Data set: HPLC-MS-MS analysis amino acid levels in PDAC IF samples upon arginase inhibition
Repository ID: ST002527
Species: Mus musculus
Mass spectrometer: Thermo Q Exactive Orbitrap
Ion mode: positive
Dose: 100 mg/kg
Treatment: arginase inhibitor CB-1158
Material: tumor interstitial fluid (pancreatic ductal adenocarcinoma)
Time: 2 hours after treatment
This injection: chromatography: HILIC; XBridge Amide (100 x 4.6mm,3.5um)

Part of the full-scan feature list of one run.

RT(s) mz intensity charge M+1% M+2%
532 276.000 3.5e5 - - -
532 98.058 2.5e5 - - -
532 224.125 2.1e5 - - -
532 135.977 1.1e5 - - -
532 89.107 9.1e4 - - -
532 217.060 9.0e4 - - -
532 160.116 8.7e4 - - -
532 130.033 8.5e4 - - -
532 225.970 8.3e4 - - -
532 168.005 8.0e4 - - -
534 118.079 5.3e5 - - -
534 110.071 3.8e5 - - -
534 469.073 2.9e5 - - -
534 174.149 2.5e5 - - -
534 157.074 1.1e5 - - -
534 99.055 9.8e4 - - -
534 276.191 9.4e4 - - -
534 92.046 9.2e4 - - -
534 209.012 7.1e4 - - -
534 446.993 6.2e4 - - -
534 93.065 5.1e4 - - -
535 146.112 2.3e5 - - -
535 256.188 1.5e5 - - -
535 356.025 1.4e5 - - -
535 74.024 1.1e5 - - -
535 187.070 1.0e5 - - -
535 198.993 8.9e4 - - -
535 157.060 7.9e4 - - -
535 185.092 5.0e4 - - -
536 193.982 3.8e5 - - -
536 396.174 3.7e5 - - -
536 88.039 3.6e5 - - -
536 215.223 2.2e5 - - -
536 129.138 1.5e5 - - -
536 462.967 1.4e5 - - -
536 403.099 1.1e5 - - -
536 211.273 8.8e4 - - -
536 109.076 7.1e4 - - -
536 170.128 6.0e4 - - -
538 386.025 6.6e5 1 11 -
538 160.126 4.3e5 - - -
538 260.052 3.7e5 - - -
538 160.127 3.3e5 - - -
538 160.140 3.0e5 - - -
538 472.086 2.4e5 - - -
538 96.927 2.1e5 - - -
538 393.981 1.8e5 - - -
538 298.008 1.7e5 - - -
538 239.172 1.5e5 - - -
538 161.130 1.5e5 - - -
538 160.142 1.4e5 - - -
538 380.949 1.4e5 - - -
538 245.233 1.3e5 - - -
538 216.965 1.2e5 - - -
538 237.987 1.1e5 - - -
538 434.130 9.4e4 - - -
538 160.207 9.3e4 - - -
538 205.042 8.8e4 - - -
538 272.017 7.3e4 - - -
538 148.096 7.2e4 - - -
538 399.187 6.9e4 - - -
539 182.116 8.1e5 - - -
539 194.032 7.3e5 - - -
539 117.084 6.2e5 - - -
539 247.912 5.0e5 - - -
539 125.000 4.6e5 - - -
539 220.072 4.4e5 - - -
539 163.090 4.4e5 - - -
539 136.933 3.4e5 - - -
539 270.162 3.4e5 - - -
539 437.143 3.2e5 - - -
539 320.964 3.0e5 - - -
539 423.981 2.8e5 - - -
539 361.231 2.8e5 - - -
539 428.023 2.8e5 - - -
539 87.055 1.8e5 - - -
539 252.923 1.8e5 - - -
539 345.888 1.8e5 - - -
539 390.068 1.4e5 - - -
539 441.055 1.3e5 - - -
539 249.910 1.1e5 - - -
539 231.938 9.1e4 - - -
539 134.111 8.9e4 - - -
539 233.078 8.0e4 - - -
539 307.933 7.6e4 - - -
539 335.964 7.5e4 - - -
539 281.028 7.0e4 - - -
539 304.990 6.7e4 - - -
539 118.068 6.6e4 - - -
539 134.058 5.8e4 - - -
541 139.015 4.3e5 - - -
541 475.099 3.5e5 - - -
541 121.087 3.2e5 - - -
541 177.088 2.2e5 - - -
541 389.951 2.0e5 - - -
541 192.998 1.8e5 - - -
541 400.029 1.1e5 - - -
541 477.097 1.0e5 - - -
541 200.988 9.7e4 - - -
541 139.086 6.2e4 - - -
